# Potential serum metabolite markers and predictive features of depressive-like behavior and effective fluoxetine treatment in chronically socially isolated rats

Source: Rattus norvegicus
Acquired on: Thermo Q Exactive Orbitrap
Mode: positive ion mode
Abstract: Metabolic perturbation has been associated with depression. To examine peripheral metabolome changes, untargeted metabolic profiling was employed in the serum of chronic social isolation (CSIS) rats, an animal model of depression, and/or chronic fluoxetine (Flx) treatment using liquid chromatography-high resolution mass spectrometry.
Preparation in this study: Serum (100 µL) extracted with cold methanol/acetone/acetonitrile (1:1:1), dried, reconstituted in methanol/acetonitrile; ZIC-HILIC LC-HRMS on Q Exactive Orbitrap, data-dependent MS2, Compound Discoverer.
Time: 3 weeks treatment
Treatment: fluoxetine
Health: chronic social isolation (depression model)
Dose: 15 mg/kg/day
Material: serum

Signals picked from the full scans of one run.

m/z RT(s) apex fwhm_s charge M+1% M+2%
235.1645 604 1.3e8 13 1 10 -
182.0807 604 8.9e7 13 1 10 -
136.0754 604 3.1e7 16 1 8 -
123.0437 604 1.5e7 16 1 8 -
192.1078 604 8.1e6 16 - - -
119.0488 604 7.5e6 16 1 8 -
147.0436 604 5.8e6 16 - - -
198.0967 607 2.8e7 13 1 5 1
118.0910 607 1.0e7 13 1 9 62
119.0831 607 6.0e6 16 - - -
118.0935 607 2.8e6 13 - - -
257.1462 607 2.5e6 16 - - -
180.0861 607 1.9e6 13 - - -
138.0546 611 7.7e7 16 1 7 -
70.0649 611 7.3e6 13 - - -
140.0678 611 3.5e6 13 - - -
156.0416 614 2.7e6 16 - - -
116.0704 617 7.5e8 13 1 0 -
117.0736 617 4.2e7 13 1 2 -
122.0840 617 4.0e7 13 - - -
160.0964 617 6.9e6 13 - - -
104.0701 617 5.4e6 13 - - -
71.0684 617 2.3e6 13 - - -
84.9110 623 3.2e6 16 - - -
100.0754 623 3.0e6 55 - - -
177.1341 623 2.8e6 16 1 6 -
104.1067 623 2.4e6 13 1 6 -
105.0737 623 2.1e6 10 - - -
79.9895 623 1.9e6 10 - - -
83.0602 627 8.0e7 36 - - -
156.0418 627 1.2e7 10 1 5 7
182.0574 630 2.6e6 13 1 8 7
132.1016 633 2.8e6 20 - - -
79.9896 637 4.9e7 13 1 2 11
290.8465 637 3.6e7 17 1 3 29
206.8855 637 2.5e7 17 1 2 23
542.7302 637 7.3e6 13 1 7 49
162.1121 637 4.9e6 13 - - -
626.6911 637 3.5e6 13 1 10 61
710.6521 637 2.1e6 13 - - -
122.9243 640 6.0e7 17 - - -
458.7689 640 1.0e7 13 1 5 41
124.9224 640 9.0e6 17 1 1 4
374.8076 640 7.1e6 13 1 5 35
132.1016 644 3.4e6 32 - - -
265.1110 647 1.7e7 16 1 11 4
122.0710 647 7.1e6 16 1 7 -
144.0475 647 3.3e6 16 - - -
157.0969 647 1.8e6 10 - - -
238.0986 650 1.4e7 36 1 14 31
83.0602 653 8.4e7 23 - - -
229.1540 653 1.0e7 13 1 12 -
117.0655 653 4.5e6 13 - - -
162.1120 656 1.8e9 10 1 8 1
323.2165 656 1.2e7 10 - - -
163.1094 656 6.6e6 16 1 6 -
247.1391 656 3.1e6 13 - - -
103.0387 656 2.3e6 16 - - -
200.0678 656 2.1e6 19 1 8 -
102.0911 656 1.9e6 16 - - -
162.1066 660 1.1e7 16 - - -
162.1010 660 2.0e6 16 - - -
189.1227 660 2.0e6 10 - - -
157.0970 663 8.7e6 13 1 6 -
81.0446 663 8.0e6 46 1 5 1
105.0418 666 2.4e7 13 - - -
184.0939 666 6.0e6 13 - - -
90.0547 666 3.9e6 16 - - -
143.0812 666 2.3e6 10 - - -
241.1539 666 1.9e6 16 - - -
126.0217 669 1.4e7 13 - - -
105.0422 673 2.2e8 39 1 4 -
226.9511 673 2.1e8 42 1 3 1
90.9765 673 1.4e8 29 1 1 -
158.9638 673 9.2e7 33 1 2 1
362.9255 673 6.4e7 42 1 5 2
430.9130 673 6.1e7 42 1 7 2
294.9383 673 4.5e7 45 1 4 2
498.9003 673 4.1e7 42 1 8 3
132.0029 673 3.5e7 10 1 3 -
566.8875 673 3.1e7 42 1 9 4
634.8746 673 2.4e7 39 1 10 5
305.9598 673 1.8e7 13 - - -
702.8618 673 1.8e7 39 1 11 4
770.8489 673 1.2e7 39 - - -
237.9726 673 9.0e6 10 - - -
373.9470 673 8.8e6 13 - - -
148.0035 673 8.4e6 10 - - -
509.9216 673 7.6e6 10 - - -
441.9343 673 7.5e6 13 - - -
240.9665 673 5.7e6 45 - - -
577.9090 673 5.6e6 10 - - -
211.0119 673 5.2e6 13 - - -
645.8960 673 4.7e6 13 - - -
512.9158 673 3.7e6 42 - - -
444.9284 673 3.7e6 45 - - -
135.0026 673 3.5e6 45 - - -
376.9411 673 3.3e6 45 1 8 -
580.9031 673 2.7e6 45 - - -
781.8706 673 2.7e6 10 - - -
176.0290 673 2.7e6 13 - - -
172.9794 673 2.5e6 42 - - -
308.9537 673 2.4e6 42 1 6 -
219.1334 673 2.2e6 13 - - -
648.8903 673 2.2e6 39 - - -
270.9770 673 1.8e6 52 1 8 -
849.8574 673 1.7e6 16 - - -
64.0159 676 3.0e8 13 1 3 -
134.0186 679 3.7e7 13 1 3 -
269.9930 679 2.0e7 13 - - -
300.0036 679 1.4e7 13 - - -
120.0654 679 8.2e6 13 1 5 -
473.9551 679 6.8e6 13 - - -
405.9676 679 6.2e6 13 - - -
367.9909 679 5.0e6 13 - - -
541.9427 679 4.9e6 13 - - -
337.9803 679 4.4e6 13 - - -
232.0163 679 3.9e6 13 - - -
609.9294 679 3.8e6 13 - - -
435.9782 679 3.7e6 13 - - -
503.9655 679 3.4e6 13 - - -
677.9165 679 3.2e6 13 - - -
202.0059 679 3.0e6 13 - - -
571.9528 679 2.7e6 13 - - -
745.9034 679 2.7e6 13 - - -
639.9403 679 2.2e6 13 - - -
64.0176 679 2.1e6 26 - - -
813.8904 679 1.9e6 13 - - -
91.0581 679 1.8e6 16 - - -
64.0159 682 3.2e8 36 - - -
154.0584 686 5.5e7 10 1 4 -
176.0403 686 4.1e7 13 1 4 -
136.0479 686 2.9e7 10 - - -
133.0799 686 1.2e7 13 - - -
312.0146 686 1.0e7 13 - - -
106.0455 686 9.8e6 42 - - -
244.0274 686 6.0e6 13 - - -
380.0019 686 4.9e6 13 - - -
447.9894 686 4.4e6 13 - - -
197.0893 686 4.1e6 13 - - -
219.0711 686 4.1e6 13 - - -
515.9769 686 4.0e6 13 - - -
133.0736 686 2.8e6 13 - - -
114.0660 686 2.4e6 36 1 6 -
144.1017 689 1.7e6 13 - - -
736.8557 692 3.0e6 26 1 13 -
872.8303 692 1.8e6 26 1 13 -
83.0602 695 7.1e7 29 - - -
838.8361 695 7.8e6 42 - - -
804.8427 695 2.9e6 26 1 13 -
668.8683 695 2.5e6 36 1 10 -
64.0178 695 1.9e6 42 - - -
118.0609 702 6.5e6 10 - - -
162.0247 702 3.3e6 10 - - -
417.9676 702 2.9e6 10 - - -
485.9550 702 2.3e6 10 - - -
553.9424 702 1.7e6 10 - - -
90.9765 705 6.9e7 19 - - -
129.0656 705 5.6e7 10 - - -
214.0059 705 9.0e6 10 - - -
192.0240 705 7.9e6 10 - - -
281.9930 705 7.2e6 10 - - -
148.0602 705 4.7e6 10 - - -
309.0038 705 4.5e6 13 - - -
349.9803 705 3.0e6 10 - - -
100.0755 705 2.0e6 45 - - -
83.0602 708 8.9e7 36 - - -
231.1698 708 2.4e6 13 - - -
130.0493 715 6.5e6 16 1 5 10
462.9890 715 2.8e6 10 - - -
230.0953 715 2.2e6 16 - - -
327.0144 718 1.2e7 13 1 8 -
259.0271 718 1.1e7 13 1 6 -
81.0446 718 7.3e6 39 - - -
427.0778 718 6.3e6 10 - - -
395.0016 718 4.3e6 10 - - -
76.0391 718 3.3e6 13 - - -
495.0650 718 2.8e6 10 - - -
252.0771 718 2.5e6 13 - - -
147.0762 721 1.9e8 13 - - -
191.0400 721 1.1e8 13 1 6 1
169.0580 721 3.5e7 13 - - -
359.0904 721 1.8e7 10 - - -
84.0442 721 1.1e7 13 1 4 -
337.1084 721 8.6e6 13 - - -
83.0602 725 7.1e7 16 - - -
188.0348 725 2.3e6 13 - - -
210.0167 725 1.8e6 13 - - -
106.0494 728 7.5e6 16 - - -
133.0605 731 2.9e7 10 1 4 -
150.0135 731 7.7e6 13 1 3 -
81.0447 731 6.8e6 23 - - -
177.0243 731 6.1e6 13 - - -
118.0860 731 5.1e6 106 1 5 -
116.0704 731 2.8e6 33 - - -
88.0391 731 2.8e6 10 1 4 -
132.1017 731 2.2e6 20 - - -
114.0660 731 1.8e6 23 - - -
60.0446 731 1.7e6 10 - - -
106.0497 734 7.9e7 13 1 3 1
212.1001 734 8.6e6 10 - - -
190.1182 734 5.2e6 10 - - -
100.0755 734 4.5e6 26 - - -
110.0568 734 3.3e6 13 - - -
155.0424 734 1.8e6 10 - - -
229.1178 754 2.3e6 33 1 11 -
83.0602 761 8.1e7 33 1 5 -
205.0815 761 3.5e6 13 1 8 -
132.1016 761 2.1e6 13 - - -
176.1027 764 8.8e7 13 1 6 1
159.0762 764 6.1e7 13 - - -
198.0845 764 2.8e7 13 1 6 -
113.0707 764 5.2e6 13 - - -
116.0704 764 3.8e6 83 - - -
70.0651 764 1.7e6 13 1 4 -
83.0602 771 7.6e7 20 1 5 -
95.0602 777 2.8e6 133 - - -
132.1017 777 2.0e6 43 - - -
403.2289 781 2.2e6 13 1 15 -
216.0627 781 2.0e6 13 - - -
276.1183 784 4.7e6 13 1 10 -
255.0639 801 5.3e6 10 - - -
81.0447 811 5.7e6 20 - - -
90.0548 814 1.9e6 27 - - -
83.0602 817 6.0e7 23 - - -
245.1854 834 1.9e6 13 1 13 -
258.1096 837 2.3e8 16 1 9 1
537.1936 837 9.9e6 16 1 17 3
515.2116 837 6.3e6 13 1 18 -
184.0729 837 2.5e6 16 1 4 -
280.0913 841 2.1e7 20 1 8 1
104.1068 841 3.2e6 36 1 6 -
83.0602 844 8.2e7 33 1 5 -
64.0159 844 1.8e6 56 - - -
118.0860 847 2.6e6 138 - - -
81.0447 864 5.8e6 20 1 5 -
100.0755 864 2.9e6 17 - - -
84.0636 867 3.2e6 33 - - -
81.0447 870 6.3e6 26 1 4 -
245.1855 870 2.7e6 17 1 13 -
100.0755 880 3.7e6 13 - - -
100.0755 890 4.3e6 33 1 6 -
203.1499 893 1.3e7 13 1 9 -
83.0602 906 6.0e7 29 - - -
151.0350 910 3.6e6 66 1 5 15
188.1390 923 1.9e7 16 1 9 -
81.0447 926 5.6e6 59 - - -
104.1068 926 1.7e6 20 - - -
74.0963 926 1.7e6 20 - - -
83.0603 933 5.7e7 13 - - -
189.1343 946 4.8e6 23 1 8 -
174.1235 946 1.9e6 17 1 7 -
170.0921 956 1.5e7 20 1 7 -
124.0867 956 3.8e6 16 1 6 -
83.0602 966 7.2e7 36 1 0 -
100.0755 966 3.7e6 76 - - -
156.0765 969 1.7e8 13 1 6 -
110.0711 969 4.2e7 13 1 5 -
165.0876 969 2.8e7 13 - - -
118.0789 969 9.3e6 13 - - -
178.0582 969 4.1e6 20 1 10 -
95.0602 969 2.2e6 141 - - -
104.1068 969 1.8e6 56 - - -
157.0735 969 1.8e6 10 1 8 -
161.1281 982 2.2e7 13 1 8 -
130.0860 982 3.8e6 13 1 6 -
175.1434 985 1.4e7 13 1 9 -
83.0602 989 8.4e7 30 1 5 -
175.1107 989 2.4e6 16 - - -
175.1186 992 3.2e8 16 1 6 1
185.1267 992 1.6e7 13 - - -
349.2294 992 6.6e6 10 1 10 4
81.0446 992 5.6e6 56 - - -
130.0972 992 4.6e6 13 1 6 27
176.1159 992 4.6e6 13 1 7 -
158.0921 992 4.3e6 13 1 6 -
116.0703 992 4.0e6 20 1 7 -
197.1004 992 3.1e6 16 1 6 -
74.0963 995 1.7e6 29 - - -
170.0921 998 3.5e7 13 1 8 -
191.1385 998 3.4e6 13 1 9 -
302.1337 1005 1.9e6 13 - - -
148.1157 1012 1.9e7 20 1 2 -
131.0893 1012 9.3e6 16 1 3 -
147.1062 1012 2.1e6 16 - - -
147.1125 1015 2.9e8 13 1 7 -
130.0860 1015 1.4e8 13 1 0 -
83.0602 1015 7.4e7 39 1 5 -
84.0806 1015 1.6e7 13 1 2 -
131.0893 1015 9.6e6 13 1 3 -
155.1265 1015 8.4e6 13 - - -
129.1020 1015 5.2e6 13 - - -
137.1031 1015 3.8e6 13 - - -
148.1095 1015 2.1e6 13 1 7 -
293.2173 1015 1.8e6 16 1 15 -
118.0860 1018 2.1e6 76 - - -
100.0755 1021 4.1e6 46 - - -
246.1806 1025 8.2e6 13 1 11 -
116.0704 1035 1.3e7 17 1 6 -
189.1594 1038 8.6e7 13 1 10 -
133.0969 1038 2.4e7 17 1 0 -
115.0864 1038 2.6e6 13 1 5 -
70.0651 1038 1.8e6 17 1 5 -
83.0603 1048 5.5e7 16 - - -
83.0602 1061 5.2e7 20 - - -
123.0852 1064 2.1e6 250 - - -
146.1649 1064 1.8e6 63 - - -
118.0860 1064 1.7e6 43 - - -
83.0602 1084 4.8e7 27 1 5 -
81.0447 1084 4.6e6 53 - - -
309.1649 1087 5.4e6 13 1 12 2
100.0755 1101 3.7e6 56 - - -
104.1068 1101 1.9e6 20 - - -
74.0963 1101 1.8e6 27 - - -
81.0447 1104 4.1e6 20 - - -
146.1649 1104 1.9e6 46 - - -
83.0602 1117 4.5e7 23 - - -
123.0852 1117 2.2e6 36 - - -
81.0446 1140 4.1e6 26 - - -
81.0447 1150 3.9e6 23 1 4 -
188.1753 1150 2.3e6 16 1 8 -
84.0635 1154 2.3e6 23 - - -
74.0963 1154 1.8e6 43 - - -
100.0755 1157 4.9e6 30 - - -
146.1649 1167 1.9e6 66 - - -
83.0602 1183 4.9e7 36 - - -
112.0867 1183 3.7e7 17 1 0 -
113.0900 1183 2.2e6 13 1 2 -
83.0602 1200 5.1e7 30 - - -
167.0125 1206 1.0e7 33 1 6 1
100.0755 1206 3.6e6 20 - - -
181.0280 1206 2.7e6 33 1 7 -
81.0447 1210 4.5e6 59 1 5 1
84.0635 1210 2.5e6 33 - - -
208.0389 1210 2.2e6 36 1 7 1
74.0963 1210 2.0e6 13 - - -
104.1068 1210 1.8e6 33 - - -
83.0602 1220 4.9e7 13 - - -
83.0602 1226 4.9e7 20 - - -
83.0602 1233 4.7e7 20 - - -
83.0603 1259 3.8e7 13 1 0 -
83.0602 1266 4.8e7 33 1 5 -
81.0447 1266 4.4e6 79 - - -
72.0807 1292 3.0e6 13 1 5 -
89.1072 1292 2.4e6 13 1 5 -
74.0963 1292 2.1e6 13 - - -
83.0602 1295 4.4e7 30 - - -
100.0755 1305 4.0e6 33 - - -
123.0852 1305 2.2e6 79 1 10 -
104.1068 1305 2.1e6 33 - - -
81.0447 1315 3.9e6 13 - - -
100.0755 1318 3.9e6 23 - - -
74.0963 1318 1.8e6 13 - - -
83.0602 1328 4.7e7 33 - - -
83.0602 1348 4.4e7 33 1 5 -
81.0446 1358 4.1e6 20 - - -
100.0755 1361 3.6e6 20 - - -
83.0602 1374 5.8e7 40 1 5 -
100.0755 1374 4.3e6 40 - - -
104.1068 1374 2.1e6 63 - - -
182.9848 1377 7.3e6 30 1 4 -
81.0446 1377 4.3e6 23 - - -
197.0004 1377 4.2e6 30 1 5 -
154.9899 1377 2.6e6 30 1 4 -
123.0852 1377 2.1e6 76 - - -
74.0963 1401 1.8e6 46 - - -
81.0447 1421 3.8e6 13 - - -
100.0755 1431 4.1e6 40 - - -
83.0602 1434 4.6e7 46 - - -
100.0755 1444 4.3e6 57 - - -
74.0963 1447 1.9e6 30 - - -
104.1068 1464 2.1e6 33 - - -
83.0602 1467 4.4e7 13 - - -
81.0447 1467 4.7e6 70 - - -
83.0602 1474 4.9e7 20 - - -
83.0604 1480 3.1e7 13 1 0 -
83.0602 1487 5.6e7 23 1 0 -
100.0755 1491 4.0e6 20 - - -
83.0603 1494 4.0e7 13 1 0 -
83.0603 1504 3.7e7 13 - - -
81.0447 1517 5.8e6 33 1 4 1
95.0602 1517 2.3e6 179 - - -
83.0602 1520 5.6e7 33 1 5 -
95.0602 1530 2.3e6 13 - - -
74.0963 1544 1.8e6 56 - - -
95.0602 1557 2.8e6 40 - - -
123.0853 1557 1.9e6 107 - - -
83.0602 1564 6.2e7 20 - - -
81.0447 1570 6.5e6 60 - - -
74.0963 1574 1.9e6 44 - - -
83.0602 1584 6.3e7 40 - - -
84.0635 1597 3.1e6 73 - - -
81.0447 1601 6.8e6 33 - - -
100.0755 1604 2.9e6 20 - - -
83.0602 1607 6.3e7 40 - - -
104.1068 1611 2.2e6 27 - - -
84.0635 1617 3.0e6 30 - - -
95.0602 1627 3.1e6 67 - - -
84.0636 1647 3.8e6 30 - - -
100.0755 1651 3.5e6 47 - - -
